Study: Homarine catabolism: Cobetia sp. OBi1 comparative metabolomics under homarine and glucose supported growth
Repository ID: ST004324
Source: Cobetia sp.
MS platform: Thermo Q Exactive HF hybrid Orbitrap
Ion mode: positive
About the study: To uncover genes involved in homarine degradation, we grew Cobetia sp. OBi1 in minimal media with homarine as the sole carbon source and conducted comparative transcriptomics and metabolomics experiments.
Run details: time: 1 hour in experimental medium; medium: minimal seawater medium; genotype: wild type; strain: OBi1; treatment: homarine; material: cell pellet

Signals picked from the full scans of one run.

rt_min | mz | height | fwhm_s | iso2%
10.94 | 158.154 | 2.6e4 | 20 | -
10.95 | 396.395 | 2.5e4 | 51 | -
10.95 | 133.061 | 2.3e4 | 23 | -
10.95 | 256.105 | 1.6e4 | 10 | -
10.97 | 341.104 | 6.8e4 | 13 | -
10.97 | 128.071 | 3.9e4 | 9 | -
10.97 | 433.212 | 2.9e4 | 15 | -
10.97 | 312.117 | 2.8e4 | 13 | -
10.97 | 237.911 | 2.5e4 | 39 | -
10.97 | 105.954 | 2.4e4 | 48 | -
10.97 | 294.077 | 2.2e4 | 21 | -
10.97 | 597.102 | 2.0e4 | 4 | -
10.97 | 123.439 | 1.5e4 | 8 | -
10.99 | 100.087 | 4.3e4 | 36 | -
10.99 | 225.208 | 4.1e4 | 94 | -
10.99 | 408.127 | 3.3e4 | 13 | -
10.99 | 103.087 | 3.3e4 | 40 | -
11.00 | 467.111 | 3.5e4 | 10 | -
11.02 | 176.140 | 5.4e4 | 27 | -
11.02 | 354.099 | 4.1e4 | 41 | -
11.02 | 136.087 | 3.1e4 | 7 | -
11.02 | 643.117 | 2.7e4 | 8 | -
11.03 | 84.058 | 8.5e4 | 64 | -
11.03 | 72.045 | 4.3e4 | 11 | -
11.03 | 329.025 | 3.7e4 | 11 | -
11.03 | 197.033 | 3.5e4 | 9 | -
11.03 | 114.079 | 2.9e4 | 13 | -
11.03 | 60.067 | 2.9e4 | 23 | -
11.03 | 262.025 | 2.7e4 | 8 | -
11.03 | 431.017 | 2.0e4 | 9 | -
11.05 | 117.066 | 7.5e4 | 16 | -
11.05 | 227.434 | 3.3e4 | 11 | -
11.05 | 509.011 | 2.7e4 | 12 | -
11.05 | 94.042 | 2.4e4 | 59 | -
11.05 | 82.029 | 1.8e4 | 12 | -
11.05 | 108.081 | 1.6e4 | 11 | -
11.06 | 141.066 | 8.2e4 | 11 | -
11.06 | 100.040 | 5.0e4 | 15 | -
11.06 | 203.040 | 3.2e4 | 11 | -
11.06 | 278.904 | 2.6e4 | 18 | -
11.06 | 552.871 | 1.7e4 | 17 | -
11.08 | 78.956 | 1.7e4 | 20 | -
11.10 | 130.070 | 8.2e4 | 11 | -
11.10 | 97.992 | 5.1e4 | 16 | -
11.10 | 469.939 | 2.5e4 | 12 | -
11.10 | 296.117 | 2.3e4 | 15 | -
11.10 | 111.081 | 1.3e4 | 5 | -
11.11 | 426.048 | 8.7e4 | 14 | -
11.11 | 158.165 | 2.4e4 | 68 | -
11.11 | 210.038 | 2.1e4 | 20 | -
11.11 | 370.963 | 2.0e4 | 12 | -
11.11 | 79.990 | 1.6e4 | 8 | -
11.11 | 504.026 | 1.4e4 | 9 | -
11.13 | 375.038 | 8.9e4 | 15 | -
11.13 | 208.064 | 6.6e4 | 11 | -
11.13 | 141.047 | 4.8e4 | 16 | -
11.13 | 106.053 | 3.4e4 | 69 | -
11.13 | 80.948 | 3.4e4 | 19 | -
11.13 | 289.187 | 3.3e4 | 12 | -
11.13 | 448.030 | 3.1e4 | 17 | -
11.13 | 352.059 | 2.5e4 | 20 | -
11.13 | 474.894 | 2.3e4 | 13 | -
11.14 | 81.045 | 7.3e4 | 325 | -
11.14 | 370.053 | 6.4e4 | 16 | -
11.14 | 453.015 | 4.6e4 | 14 | -
11.14 | 93.045 | 3.0e4 | 87 | -
11.14 | 400.888 | 2.6e4 | 16 | -
11.14 | 241.155 | 2.0e4 | 35 | -
11.14 | 115.095 | 1.6e4 | 14 | -
11.16 | 165.068 | 4.2e4 | 26 | -
11.16 | 238.092 | 2.8e4 | 9 | -
11.16 | 535.130 | 2.0e4 | 7 | -
11.16 | 398.995 | 1.8e4 | 5 | -
11.16 | 268.085 | 1.8e4 | 11 | -
11.16 | 214.984 | 1.6e4 | 11 | -
11.16 | 212.074 | 1.6e4 | 13 | -
11.16 | 275.278 | 1.5e4 | 24 | -
11.16 | 240.143 | 1.5e4 | 15 | -
11.18 | 243.048 | 4.1e4 | 12 | -
11.18 | 151.012 | 1.6e4 | 164 | -
11.18 | 170.100 | 1.4e4 | 15 | -
11.18 | 278.995 | 1.2e4 | 13 | -
11.18 | 244.079 | 1.0e4 | 11 | -
11.18 | 478.865 | 1.0e4 | 12 | -
11.19 | 686.100 | 9.1e4 | 14 | -
11.19 | 62.983 | 4.8e4 | 20 | -
11.19 | 313.997 | 3.7e4 | 20 | -
11.19 | 724.084 | 3.5e4 | 14 | -
11.19 | 261.121 | 2.7e4 | 21 | -
11.19 | 332.562 | 2.1e4 | 10 | -
11.19 | 106.046 | 1.8e4 | 15 | -
11.19 | 82.946 | 1.4e4 | 14 | -
11.19 | 188.958 | 1.3e4 | 6 | -
11.19 | 247.166 | 1.1e4 | 15 | -
11.19 | 324.077 | 1.1e4 | 17 | -
11.19 | 316.189 | 1.0e4 | 11 | -
11.19 | 379.052 | 9.7e3 | 12 | -
11.19 | 119.083 | 9.6e3 | 13 | -
11.21 | 708.081 | 2.0e4 | 14 | -
11.21 | 410.027 | 9.4e3 | 5 | -
11.21 | 109.102 | 8.4e3 | 12 | -
11.22 | 198.018 | 1.0e4 | 10 | -
11.24 | 203.053 | 7.1e4 | 19 | -
11.24 | 123.056 | 6.7e4 | 34 | -
11.24 | 189.124 | 6.7e4 | 13 | -
11.24 | 128.954 | 6.2e4 | 18 | -
11.24 | 272.970 | 4.0e4 | 26 | -
11.24 | 186.953 | 3.0e4 | 18 | -
11.24 | 88.040 | 2.1e4 | 13 | -
11.24 | 246.145 | 2.1e4 | 12 | -
11.24 | 764.076 | 1.5e4 | 11 | -
11.24 | 218.937 | 1.3e4 | 12 | -
11.24 | 396.916 | 1.3e4 | 11 | -
11.24 | 122.007 | 8.3e3 | 10 | -
11.24 | 172.097 | 8.1e3 | 4 | -
11.26 | 190.071 | 6.5e4 | 14 | -
11.26 | 150.014 | 2.8e4 | 10 | -
11.26 | 144.928 | 1.6e4 | 13 | -
11.26 | 378.060 | 1.1e4 | 11 | -
11.26 | 184.028 | 1.1e4 | 6 | -
11.26 | 356.881 | 1.1e4 | 9 | -
11.26 | 190.119 | 9.0e3 | 7 | -
11.26 | 71.050 | 8.7e3 | 14 | -
11.26 | 217.082 | 8.4e3 | 5 | -
11.28 | 220.134 | 1.1e4 | 16 | -
11.28 | 166.059 | 1.1e4 | 9 | -
11.28 | 144.102 | 9.5e3 | 9 | -
11.29 | 140.057 | 3.1e4 | 36 | -
11.29 | 222.117 | 2.3e4 | 9 | -
11.29 | 208.935 | 1.5e4 | 12 | -
11.29 | 190.958 | 1.2e4 | 8 | -
11.29 | 188.948 | 1.0e4 | 12 | -
11.29 | 166.086 | 9.5e3 | 11 | -
11.29 | 256.264 | 8.2e3 | 6 | -
11.31 | 212.053 | 5.6e4 | 12 | -
11.31 | 194.049 | 1.4e4 | 10 | -
11.31 | 113.079 | 1.1e4 | 9 | -
11.31 | 115.051 | 1.1e4 | 5 | -
11.31 | 323.057 | 1.1e4 | 12 | -
11.33 | 276.001 | 1.9e4 | 11 | -
11.33 | 230.140 | 8.6e3 | 12 | -
11.34 | 220.082 | 2.1e4 | 15 | -
11.34 | 497.974 | 1.6e4 | 10 | -
11.34 | 441.979 | 1.2e4 | 6 | -
11.34 | 179.036 | 1.1e4 | 8 | -
11.34 | 167.139 | 9.3e3 | 8 | -
11.34 | 103.123 | 9.0e3 | 11 | -
11.38 | 254.020 | 6.8e4 | 13 | -
11.38 | 173.021 | 1.9e4 | 12 | -
11.38 | 690.138 | 1.4e4 | 5 | -
11.38 | 116.144 | 8.7e3 | 12 | -
11.39 | 98.985 | 4.5e4 | 14 | -
11.39 | 475.084 | 3.9e4 | 11 | -
11.39 | 398.014 | 2.2e4 | 23 | -
11.39 | 668.157 | 2.1e4 | 7 | -
11.39 | 385.086 | 2.0e4 | 6 | -
11.41 | 136.062 | 8.7e4 | 33 | -
11.41 | 153.090 | 7.6e4 | 16 | -
11.41 | 316.023 | 7.2e4 | 11 | -
11.41 | 117.114 | 5.3e4 | 7 | -
11.41 | 112.087 | 5.0e4 | 7 | -
11.41 | 139.052 | 4.3e4 | 5 | -
11.41 | 140.011 | 4.2e4 | 9 | -
11.41 | 250.051 | 3.6e4 | 11 | -
11.41 | 119.061 | 3.5e4 | 6 | -
11.41 | 102.067 | 3.1e4 | 14 | -
11.41 | 233.113 | 3.0e4 | 16 | -
11.41 | 429.063 | 2.7e4 | 10 | -
11.41 | 246.243 | 2.6e4 | 34 | -
11.41 | 155.087 | 2.5e4 | 6 | -
11.41 | 419.997 | 2.4e4 | 15 | -
11.41 | 497.066 | 2.0e4 | 9 | -
11.41 | 288.290 | 1.9e4 | 20 | -
11.41 | 142.098 | 1.8e4 | 20 | -
11.41 | 427.152 | 1.7e4 | 11 | -
11.41 | 449.134 | 1.7e4 | 10 | -
11.41 | 229.200 | 1.6e4 | 12 | -
11.41 | 67.042 | 1.4e4 | 7 | -
11.41 | 315.301 | 1.4e4 | 17 | -
11.41 | 383.400 | 1.4e4 | 13 | -
11.41 | 193.134 | 1.3e4 | 17 | -
11.41 | 176.962 | 1.2e4 | 16 | -
11.41 | 120.091 | 1.1e4 | 11 | -
11.41 | 210.197 | 1.1e4 | 8 | -
11.41 | 79.042 | 1.0e4 | 14 | -
11.41 | 233.039 | 1.0e4 | 8 | -
11.42 | 339.265 | 2.1e4 | 32 | -
11.42 | 455.065 | 1.7e4 | 8 | -
11.42 | 646.176 | 1.3e4 | 6 | -
11.42 | 128.082 | 1.2e4 | 18 | -
11.42 | 85.041 | 1.2e4 | 16 | -
11.42 | 101.079 | 1.2e4 | 10 | -
11.42 | 61.068 | 1.1e4 | 6 | -
11.42 | 131.163 | 1.0e4 | 15 | -
11.42 | 147.978 | 1.0e4 | 9 | -
11.44 | 407.081 | 5.0e4 | 10 | -
11.44 | 186.017 | 2.4e4 | 13 | -
11.44 | 513.109 | 1.8e4 | 13 | -
11.44 | 270.149 | 1.8e4 | 20 | -
11.44 | 122.547 | 1.3e4 | 20 | -
11.46 | 592.203 | 6.9e4 | 11 | -
11.46 | 138.066 | 3.3e4 | 22 | -
11.46 | 132.077 | 2.9e4 | 41 | -
11.46 | 359.149 | 2.4e4 | 14 | -
11.46 | 614.184 | 1.9e4 | 12 | -
11.46 | 343.296 | 1.7e4 | 35 | -
11.46 | 329.280 | 1.4e4 | 21 | -
11.46 | 535.092 | 1.4e4 | 9 | -
11.46 | 199.181 | 1.4e4 | 25 | -
11.46 | 126.066 | 1.3e4 | 23 | -
11.46 | 532.139 | 1.3e4 | 9 | -
11.46 | 112.096 | 1.1e4 | 15 | -
11.47 | 175.072 | 2.0e4 | 9 | -
11.47 | 118.073 | 1.8e4 | 19 | -
11.47 | 148.193 | 1.5e4 | 11 | -
11.47 | 97.085 | 1.5e4 | 54 | -
11.47 | 443.100 | 1.5e4 | 11 | -
11.47 | 460.171 | 1.3e4 | 13 | -
11.47 | 94.053 | 1.2e4 | 77 | -
11.49 | 317.096 | 7.0e4 | 12 | -
11.49 | 166.139 | 6.5e4 | 39 | -
11.49 | 398.041 | 5.7e4 | 17 | -
11.49 | 459.077 | 1.5e4 | 13 | -
11.49 | 120.089 | 1.3e4 | 36 | -
11.49 | 130.435 | 1.2e4 | 8 | -
11.49 | 129.667 | 1.1e4 | 7 | -
11.50 | 339.078 | 6.2e4 | 14 | -
11.50 | 317.084 | 5.4e4 | 15 | -
11.50 | 107.061 | 4.1e4 | 19 | -
11.50 | 201.087 | 3.0e4 | 10 | -
11.50 | 248.020 | 2.4e4 | 9 | -
11.50 | 140.071 | 2.2e4 | 11 | -
11.50 | 480.114 | 2.0e4 | 10 | -
11.50 | 157.097 | 1.9e4 | 20 | -
11.50 | 87.064 | 1.9e4 | 15 | -
11.50 | 202.071 | 1.7e4 | 11 | -
11.50 | 227.431 | 1.7e4 | 11 | -
11.50 | 177.033 | 1.5e4 | 14 | -
11.50 | 306.130 | 1.3e4 | 4 | -
11.50 | 268.061 | 1.3e4 | 10 | -
11.50 | 141.983 | 1.2e4 | 7 | -
11.52 | 501.214 | 6.6e4 | 10 | -
11.52 | 172.061 | 5.1e4 | 12 | -
11.52 | 455.124 | 3.7e4 | 8 | -
11.52 | 82.066 | 3.6e4 | 15 | -
11.52 | 131.047 | 3.5e4 | 9 | -
11.52 | 570.220 | 3.0e4 | 12 | -
11.52 | 670.179 | 2.0e4 | 9 | -
11.52 | 304.016 | 1.8e4 | 16 | -
11.52 | 66.035 | 1.7e4 | 33 | -
11.52 | 61.062 | 1.5e4 | 20 | -
11.52 | 193.028 | 1.5e4 | 18 | -
11.52 | 312.024 | 1.4e4 | 19 | -
11.52 | 202.180 | 1.2e4 | 152 | -
11.52 | 490.178 | 1.2e4 | 7 | -
11.53 | 131.034 | 7.8e4 | 11 | -
11.53 | 134.094 | 5.3e4 | 32 | -
11.53 | 147.595 | 4.7e4 | 11 | -
11.53 | 148.528 | 4.6e4 | 11 | -
11.53 | 331.045 | 3.5e4 | 11 | -
11.53 | 392.117 | 3.4e4 | 11 | -
11.53 | 252.083 | 2.5e4 | 17 | -
11.53 | 395.119 | 1.8e4 | 14 | -
11.53 | 559.097 | 1.8e4 | 10 | -
11.53 | 540.165 | 1.7e4 | 11 | -
11.53 | 325.998 | 1.3e4 | 9 | -
11.55 | 128.071 | 3.7e4 | 11 | -
11.55 | 337.154 | 3.0e4 | 16 | -
11.55 | 166.130 | 2.7e4 | 17 | -
11.55 | 580.195 | 2.6e4 | 10 | -
11.55 | 85.042 | 2.4e4 | 10 | -
11.55 | 519.290 | 2.0e4 | 12 | -
11.55 | 340.083 | 1.8e4 | 19 | -
11.55 | 315.080 | 1.6e4 | 11 | -
11.55 | 249.108 | 1.4e4 | 19 | -
11.55 | 140.127 | 1.3e4 | 13 | -
11.55 | 420.023 | 1.2e4 | 16 | -
11.55 | 637.075 | 1.2e4 | 4 | -
11.55 | 75.094 | 1.2e4 | 8 | -
11.55 | 105.068 | 1.1e4 | 22 | -
11.55 | 211.057 | 1.1e4 | 11 | -
11.55 | 291.130 | 1.1e4 | 9 | -
11.56 | 69.034 | 3.8e4 | 10 | -
11.56 | 121.095 | 2.8e4 | 35 | -
11.56 | 333.061 | 2.5e4 | 15 | -
11.56 | 375.139 | 2.4e4 | 15 | -
11.56 | 464.137 | 2.3e4 | 10 | -
11.56 | 342.043 | 2.0e4 | 14 | -
11.56 | 85.051 | 1.7e4 | 13 | -
11.56 | 389.203 | 1.7e4 | 8 | -
11.56 | 730.299 | 1.6e4 | 9 | -
11.56 | 72.045 | 1.2e4 | 14 | -
11.56 | 240.143 | 1.1e4 | 11 | -
11.56 | 458.228 | 1.1e4 | 8 | -
11.56 | 131.162 | 9.7e3 | 18 | -
11.58 | 546.182 | 8.9e4 | 13 | -
11.58 | 588.234 | 4.8e4 | 18 | -
11.58 | 361.060 | 3.8e4 | 17 | -
11.58 | 400.222 | 3.2e4 | 13 | -
11.58 | 339.066 | 2.3e4 | 16 | -
11.58 | 133.134 | 1.7e4 | 14 | -
11.58 | 126.055 | 1.4e4 | 8 | -
11.58 | 157.170 | 1.2e4 | 9 | -
11.58 | 65.020 | 1.1e4 | 13 | -
11.58 | 186.107 | 1.1e4 | 9 | -
11.60 | 731.303 | 7.0e4 | 10 | -
11.60 | 368.099 | 5.8e4 | 180 | -
11.60 | 89.042 | 4.3e4 | 14 | -
11.60 | 336.009 | 3.9e4 | 16 | -
11.60 | 133.059 | 3.7e4 | 15 | -
11.60 | 545.095 | 2.5e4 | 15 | -
11.60 | 674.191 | 2.3e4 | 10 | -
11.60 | 374.195 | 2.0e4 | 16 | -
11.60 | 524.186 | 2.0e4 | 12 | -
11.60 | 334.006 | 1.8e4 | 10 | -
11.60 | 68.050 | 1.5e4 | 18 | -
11.60 | 155.087 | 1.4e4 | 80 | -
11.61 | 227.034 | 1.6e4 | 9 | -
11.61 | 171.092 | 1.5e4 | 54 | -
11.61 | 431.015 | 1.4e4 | 39 | -
11.61 | 473.265 | 9.1e3 | 11 | -
11.61 | 460.171 | 9.1e3 | 5 | -
11.63 | 207.999 | 3.1e4 | 20 | -
11.63 | 149.103 | 3.0e4 | 42 | -
11.63 | 573.255 | 1.7e4 | 10 | -
11.63 | 136.022 | 1.1e4 | 22 | -
11.63 | 193.134 | 1.0e4 | 9 | -
11.63 | 61.068 | 9.1e3 | 14 | -
11.65 | 122.547 | 1.7e4 | 56 | -
11.65 | 233.039 | 9.3e3 | 9 | -
11.65 | 352.260 | 8.2e3 | 9 | -
11.66 | 149.112 | 7.7e4 | 50 | -
11.66 | 214.007 | 2.3e4 | 14 | -
11.66 | 665.100 | 1.3e4 | 7 | -
11.66 | 120.091 | 1.1e4 | 17 | -
11.66 | 182.078 | 9.3e3 | 5 | -
11.66 | 167.143 | 9.2e3 | 19 | -
11.68 | 342.017 | 2.3e4 | 17 | -
11.68 | 156.102 | 9.4e3 | 79 | -
11.69 | 249.054 | 1.8e4 | 13 | -
11.69 | 257.054 | 1.6e4 | 22 | -
11.69 | 399.128 | 1.4e4 | 11 | -
11.69 | 79.990 | 1.0e4 | 126 | -
11.69 | 226.054 | 9.8e3 | 27 | -
11.69 | 224.100 | 8.1e3 | 14 | -
11.69 | 166.098 | 7.8e3 | 9 | -
11.71 | 156.964 | 3.7e4 | 12 | -
11.71 | 234.941 | 3.2e4 | 11 | -
11.71 | 190.977 | 2.7e4 | 11 | -
11.71 | 212.959 | 1.7e4 | 12 | -
11.71 | 488.202 | 1.5e4 | 8 | -
11.71 | 263.062 | 1.4e4 | 11 | -
11.71 | 268.955 | 1.1e4 | 8 | -
11.71 | 150.116 | 1.1e4 | 12 | -
11.71 | 384.115 | 9.2e3 | 6 | -
11.71 | 172.153 | 8.9e3 | 11 | -
11.73 | 290.937 | 1.2e4 | 11 | -
11.73 | 532.166 | 9.8e3 | 4 | -
11.74 | 347.045 | 7.8e3 | 6 | -
11.76 | 456.884 | 9.9e3 | 23 | -
11.78 | 86.097 | 2.6e4 | 43 | -
11.78 | 478.865 | 1.3e4 | 32 | -
11.78 | 106.066 | 1.2e4 | 14 | -
11.78 | 384.026 | 1.1e4 | 7 | -
11.78 | 97.051 | 1.0e4 | 19 | -
11.78 | 156.027 | 9.1e3 | 8 | -
11.78 | 124.044 | 8.8e3 | 25 | -
11.78 | 178.946 | 8.7e3 | 8 | -
11.80 | 88.040 | 7.6e4 | 12 | -
11.80 | 365.106 | 5.0e4 | 63 | -
11.80 | 120.066 | 4.4e4 | 17 | -
11.80 | 212.022 | 2.8e4 | 12 | -
11.80 | 193.983 | 1.7e4 | 11 | -
11.80 | 552.871 | 1.3e4 | 36 | -
11.80 | 144.081 | 1.1e4 | 13 | -
11.80 | 114.067 | 1.0e4 | 130 | -
11.80 | 166.966 | 9.0e3 | 85 | -
11.81 | 198.085 | 5.6e4 | 11 | -
11.81 | 203.053 | 4.5e4 | 43 | -
11.81 | 74.024 | 2.8e4 | 11 | -
11.81 | 199.991 | 2.5e4 | 10 | -
11.81 | 116.035 | 1.1e4 | 9 | -
11.81 | 85.040 | 9.3e3 | 14 | -
11.81 | 432.238 | 8.7e3 | 9 | -
11.83 | 210.930 | 1.2e4 | 36 | -
11.85 | 254.001 | 1.4e4 | 8 | -
11.85 | 252.073 | 1.2e4 | 9 | -
11.85 | 101.080 | 1.1e4 | 148 | -
11.85 | 224.909 | 8.8e3 | 18 | -
11.85 | 196.013 | 8.3e3 | 35 | -
11.85 | 164.137 | 8.0e3 | 10 | -
11.87 | 114.055 | 6.7e4 | 13 | -
11.87 | 232.020 | 5.3e4 | 11 | -
11.87 | 233.113 | 5.2e4 | 12 | -
11.87 | 181.997 | 2.2e4 | 115 | -
11.87 | 294.952 | 1.8e4 | 34 | -
11.87 | 242.035 | 1.2e4 | 13 | -
11.87 | 193.095 | 1.1e4 | 33 | -
11.87 | 288.015 | 1.1e4 | 8 | -
11.87 | 129.139 | 8.5e3 | 12 | -
